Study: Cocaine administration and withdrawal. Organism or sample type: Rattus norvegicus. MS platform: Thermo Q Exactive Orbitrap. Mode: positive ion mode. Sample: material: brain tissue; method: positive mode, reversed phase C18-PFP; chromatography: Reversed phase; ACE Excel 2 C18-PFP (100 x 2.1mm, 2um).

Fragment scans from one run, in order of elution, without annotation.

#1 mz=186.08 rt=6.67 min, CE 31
++++ over 60% | 169.02 167.03
+++ 25 to 60% | 170.06 110.12 168.24 123.18
++ 5 to 25% | 139.10 157.01 151.13 140.17

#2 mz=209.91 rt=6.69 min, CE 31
++++ over 60% | 177.91
++ 5 to 25% | 164.02
+ up to 5% | 163.07 139.08 167.11

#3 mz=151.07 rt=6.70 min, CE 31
++++ over 60% | 107.08
+++ 25 to 60% | 132.99 132.03
++ 5 to 25% | 123.11 109.14 93.13 122.09
+ up to 5% | 131.30 121.09 134.07

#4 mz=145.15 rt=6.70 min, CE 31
++++ over 60% | 127.09
+++ 25 to 60% | 99.06
++ 5 to 25% | 85.10
+ up to 5% | 101.98 98.10

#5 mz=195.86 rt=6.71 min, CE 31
++++ over 60% | 164.00

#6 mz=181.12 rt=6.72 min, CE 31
++++ over 60% | 148.98 134.14
+++ 25 to 60% | 133.16 135.10
++ 5 to 25% | 163.11 152.05 162.11 153.07
+ up to 5% | 132.34 151.03

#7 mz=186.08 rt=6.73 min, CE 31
++++ over 60% | 169.06 167.08
+++ 25 to 60% | 170.00 110.07 168.28
++ 5 to 25% | 123.19 157.05 142.96 151.09 139.10

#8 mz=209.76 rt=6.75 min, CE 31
++++ over 60% | 177.92
++ 5 to 25% | 162.96 164.07
+ up to 5% | 167.07 139.14 192.06 191.08 181.95 195.77

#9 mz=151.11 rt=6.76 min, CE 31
++++ over 60% | 107.12
+++ 25 to 60% | 133.01 131.98
++ 5 to 25% | 123.13 109.12 93.18
+ up to 5% | 122.16 134.08

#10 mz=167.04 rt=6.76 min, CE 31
++++ over 60% | 120.08 134.98 149.08
+++ 25 to 60% | 121.17
++ 5 to 25% | 139.15 138.11 123.06 107.12 134.04 148.08

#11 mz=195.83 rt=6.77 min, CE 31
++++ over 60% | 164.02
+ up to 5% | 178.04 177.04 151.01

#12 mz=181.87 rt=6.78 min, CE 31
++++ over 60% | 134.14
+++ 25 to 60% | 133.14 135.12 148.98
++ 5 to 25% | 164.04 163.09 154.16 136.19
+ up to 5% | 150.07 153.08

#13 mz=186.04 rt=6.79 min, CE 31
++++ over 60% | 169.06 167.08
+++ 25 to 60% | 170.00 110.01 168.19 123.19
++ 5 to 25% | 157.11 139.21 151.11 143.02

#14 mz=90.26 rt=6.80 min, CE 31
++++ over 60% | 72.07 62.04
++ 5 to 25% | 61.35 73.13
+ up to 5% | 59.38 60.13

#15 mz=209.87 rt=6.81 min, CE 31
++++ over 60% | 177.94
++ 5 to 25% | 163.03 163.98 139.13
+ up to 5% | 167.18 192.06 182.06 195.61 191.11

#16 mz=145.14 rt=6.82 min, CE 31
++++ over 60% | 127.00
+++ 25 to 60% | 99.08
++ 5 to 25% | 85.12
+ up to 5% | 101.96 98.27

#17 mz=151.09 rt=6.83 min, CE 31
++++ over 60% | 107.13
+++ 25 to 60% | 133.02 131.92
++ 5 to 25% | 123.10 109.10 93.17
+ up to 5% | 122.10 104.04

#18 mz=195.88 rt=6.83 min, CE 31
++++ over 60% | 163.90
++ 5 to 25% | 177.99 177.05
+ up to 5% | 151.06 179.06

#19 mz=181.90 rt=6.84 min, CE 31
++++ over 60% | 134.15
+++ 25 to 60% | 133.17 135.11
++ 5 to 25% | 148.98 164.04 163.07 154.19 136.17
+ up to 5% | 153.14 162.10

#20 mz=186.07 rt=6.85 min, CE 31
++++ over 60% | 169.06 167.05
+++ 25 to 60% | 169.99 110.10 168.23 123.20
++ 5 to 25% | 157.12 151.08 139.09 143.12

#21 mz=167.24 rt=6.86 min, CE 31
++++ over 60% | 120.09 149.03 121.15
+++ 25 to 60% | 135.04 139.08 150.16
++ 5 to 25% | 107.13 123.06 125.20 148.11

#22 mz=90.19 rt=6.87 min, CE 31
++++ over 60% | 72.07
+++ 25 to 60% | 62.20 61.57
+ up to 5% | 73.22

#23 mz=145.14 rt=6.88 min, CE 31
++++ over 60% | 127.00
+++ 25 to 60% | 99.08
++ 5 to 25% | 85.13
+ up to 5% | 102.07 98.10

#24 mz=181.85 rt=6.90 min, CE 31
++++ over 60% | 134.15
+++ 25 to 60% | 133.14 135.09
++ 5 to 25% | 163.21 164.06 149.00 154.15 136.17
+ up to 5% | 161.99 153.06

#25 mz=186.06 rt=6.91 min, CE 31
++++ over 60% | 169.06 167.06
+++ 25 to 60% | 170.03 168.26 110.07 123.12
++ 5 to 25% | 150.99 157.05 139.10 143.11

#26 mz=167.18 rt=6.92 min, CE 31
++++ over 60% | 120.13 149.08
+++ 25 to 60% | 121.12 139.11
++ 5 to 25% | 134.94 150.14 123.17 138.21 107.12 148.20

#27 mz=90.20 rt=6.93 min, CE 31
++++ over 60% | 72.13
+++ 25 to 60% | 62.00
++ 5 to 25% | 60.94 73.10

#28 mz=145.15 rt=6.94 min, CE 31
++++ over 60% | 127.03
+++ 25 to 60% | 99.09
++ 5 to 25% | 85.12 102.06
+ up to 5% | 126.17 98.16 103.11

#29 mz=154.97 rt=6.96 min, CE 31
++++ over 60% | 137.03
+++ 25 to 60% | 109.16 136.02
++ 5 to 25% | 93.09 123.11 95.09 127.11 126.09 110.15 122.06

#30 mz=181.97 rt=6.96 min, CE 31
++++ over 60% | 134.16
+++ 25 to 60% | 133.10 135.09 164.00
++ 5 to 25% | 163.20 154.16 136.09
+ up to 5% | 149.01 162.07 153.06

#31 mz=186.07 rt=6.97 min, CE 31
++++ over 60% | 168.99 167.08 170.06
+++ 25 to 60% | 168.21 110.11
++ 5 to 25% | 123.15 151.10 157.12 139.10 143.11

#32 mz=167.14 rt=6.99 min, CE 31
++++ over 60% | 120.10 149.07
+++ 25 to 60% | 121.15
++ 5 to 25% | 139.19 123.07 150.08 148.22 125.09 138.23 107.07

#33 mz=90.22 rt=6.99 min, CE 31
++++ over 60% | 72.06
+++ 25 to 60% | 62.21
++ 5 to 25% | 61.45
+ up to 5% | 73.15 90.15

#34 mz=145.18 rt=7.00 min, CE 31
++++ over 60% | 127.04
+++ 25 to 60% | 99.10
++ 5 to 25% | 85.10 101.98
+ up to 5% | 126.16 98.11 103.10 117.07

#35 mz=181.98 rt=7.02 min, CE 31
++++ over 60% | 134.14
+++ 25 to 60% | 133.17 135.12 164.00
++ 5 to 25% | 163.22 154.13 136.12
+ up to 5% | 165.13 153.14 162.06

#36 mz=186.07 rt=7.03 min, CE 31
++++ over 60% | 169.02 167.07 170.05
+++ 25 to 60% | 168.24 110.14 123.14
++ 5 to 25% | 139.14 143.01 151.18 157.13

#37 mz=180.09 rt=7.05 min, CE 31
++++ over 60% | 163.07 133.09 134.13 151.02 162.00
+++ 25 to 60% | 152.08
++ 5 to 25% | 135.13 161.08 132.25 146.98

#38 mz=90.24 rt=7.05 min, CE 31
++++ over 60% | 72.13
+++ 25 to 60% | 62.08
++ 5 to 25% | 61.05 73.09
+ up to 5% | 58.78

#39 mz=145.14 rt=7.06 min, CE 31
++++ over 60% | 127.07
+++ 25 to 60% | 99.10
++ 5 to 25% | 85.15 101.98 126.24
+ up to 5% | 98.17 103.10

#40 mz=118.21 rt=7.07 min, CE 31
++++ over 60% | 72.07
++ 5 to 25% | 100.06 75.07
+ up to 5% | 101.02 90.16 118.03

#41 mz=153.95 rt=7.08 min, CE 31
++++ over 60% | 136.00 121.07
+++ 25 to 60% | 135.10
++ 5 to 25% | 109.14 107.20 95.10 125.23 93.15 111.10
+ up to 5% | 137.13

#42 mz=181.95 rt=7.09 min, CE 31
++++ over 60% | 134.15
+++ 25 to 60% | 133.15 135.13 163.97
++ 5 to 25% | 163.24 154.09 136.18
+ up to 5% | 153.09 162.02 165.13

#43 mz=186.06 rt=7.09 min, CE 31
++++ over 60% | 169.05 167.10 170.11
+++ 25 to 60% | 168.29 110.12
++ 5 to 25% | 123.19 151.05 139.13 157.32 142.99

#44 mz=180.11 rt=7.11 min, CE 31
++++ over 60% | 163.15 134.12 133.14 162.02
+++ 25 to 60% | 150.96 152.04
++ 5 to 25% | 161.01 135.20 132.20 147.08

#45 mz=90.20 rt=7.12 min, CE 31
++++ over 60% | 72.08
+++ 25 to 60% | 62.15
++ 5 to 25% | 61.43
+ up to 5% | 73.15 90.07

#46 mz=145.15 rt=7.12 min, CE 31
++++ over 60% | 127.06
+++ 25 to 60% | 99.08
++ 5 to 25% | 85.12 101.96
+ up to 5% | 126.02 98.10 103.19 117.14

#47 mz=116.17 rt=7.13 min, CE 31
++++ over 60% | 70.11
++ 5 to 25% | 84.09 97.05
+ up to 5% | 98.08 88.10

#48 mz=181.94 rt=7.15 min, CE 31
++++ over 60% | 134.15
+++ 25 to 60% | 133.15 135.14 163.96
++ 5 to 25% | 163.24 154.06 136.10
+ up to 5% | 162.02 153.08 165.02

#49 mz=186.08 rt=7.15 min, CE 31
++++ over 60% | 169.04 167.08 170.10
+++ 25 to 60% | 168.24 110.11
++ 5 to 25% | 123.17 142.93 139.12 157.07 151.14

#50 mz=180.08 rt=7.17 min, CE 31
++++ over 60% | 163.07 133.13 134.14 162.00 150.93
+++ 25 to 60% | 152.14 161.18
++ 5 to 25% | 135.16 132.15 147.04

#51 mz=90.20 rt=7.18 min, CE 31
++++ over 60% | 72.12
+++ 25 to 60% | 62.12
++ 5 to 25% | 61.51 60.81 73.19

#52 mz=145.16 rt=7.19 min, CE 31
++++ over 60% | 126.99
+++ 25 to 60% | 99.09
++ 5 to 25% | 85.12 102.08
+ up to 5% | 98.19 103.12

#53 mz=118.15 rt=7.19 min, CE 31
++++ over 60% | 72.09
++ 5 to 25% | 100.08 75.10
+ up to 5% | 101.02 99.08 118.14 90.08

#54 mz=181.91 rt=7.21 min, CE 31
++++ over 60% | 134.17
+++ 25 to 60% | 133.14 164.02 135.10
++ 5 to 25% | 163.33 154.14 136.15 153.10
+ up to 5% | 162.09 165.09

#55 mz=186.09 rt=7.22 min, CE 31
++++ over 60% | 169.03
+++ 25 to 60% | 167.08 170.03 168.28 110.10
++ 5 to 25% | 123.11 151.17 142.87 139.24 157.19

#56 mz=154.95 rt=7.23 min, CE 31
++++ over 60% | 137.07 135.97
+++ 25 to 60% | 109.12
++ 5 to 25% | 93.10 122.15 95.09 110.07 126.06 127.15 113.18

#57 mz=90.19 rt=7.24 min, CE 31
++++ over 60% | 72.00
+++ 25 to 60% | 62.11
++ 5 to 25% | 61.21 73.20
+ up to 5% | 89.96

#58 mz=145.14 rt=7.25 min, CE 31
++++ over 60% | 127.06
+++ 25 to 60% | 99.09
++ 5 to 25% | 85.15 101.98 126.25
+ up to 5% | 98.17 103.17

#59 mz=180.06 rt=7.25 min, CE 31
++++ over 60% | 163.05 134.13 162.00 133.09
+++ 25 to 60% | 150.93 152.06 161.19
++ 5 to 25% | 135.10 146.90 105.19

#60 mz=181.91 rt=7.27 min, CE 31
++++ over 60% | 134.14
+++ 25 to 60% | 163.98 133.15 135.12
++ 5 to 25% | 163.23 154.08 136.12
+ up to 5% | 162.00 153.06 123.15
